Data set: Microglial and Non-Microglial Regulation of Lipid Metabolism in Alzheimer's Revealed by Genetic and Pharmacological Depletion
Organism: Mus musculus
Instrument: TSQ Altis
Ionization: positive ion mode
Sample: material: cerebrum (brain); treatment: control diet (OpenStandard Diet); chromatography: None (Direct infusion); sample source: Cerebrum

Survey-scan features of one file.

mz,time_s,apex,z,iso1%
867.1,55,2.4e5,-,-
907.6,55,2.3e5,-,-
677.2,55,2.3e5,-,-
932.8,55,2.2e5,-,-
728.3,55,2.2e5,-,-
968.9,55,2.2e5,-,-
960.6,55,2.0e5,-,-
934.8,55,2.0e5,-,-
945.3,55,1.9e5,1,90
591.6,55,1.3e5,-,-
890.9,56,3.1e5,-,-
883.7,56,2.8e5,-,-
826.9,56,2.8e5,-,-
866.6,56,2.6e5,-,-
998.2,56,2.5e5,-,-
902.0,56,2.4e5,-,-
954.5,56,2.4e5,-,-
878.9,56,2.4e5,-,-
984.3,56,2.1e5,-,-
950.5,56,2.1e5,-,-
641.0,56,1.9e5,-,-
981.6,56,1.8e5,-,-
956.5,56,1.7e5,-,-
947.0,56,1.6e5,1,96
974.2,56,1.6e5,-,-
683.5,57,1.0e6,1,26
892.7,57,5.0e5,1,53
902.3,57,2.7e5,-,-
863.5,57,2.7e5,-,-
864.6,57,2.5e5,-,-
886.9,57,2.5e5,-,-
930.1,57,2.1e5,-,-
982.4,57,2.1e5,1,63
920.1,57,2.1e5,-,-
675.8,57,2.0e5,-,-
828.9,57,2.0e5,-,-
923.8,57,1.9e5,-,-
668.6,57,1.8e5,-,-
641.7,57,1.6e5,-,-
639.9,57,1.5e5,-,-
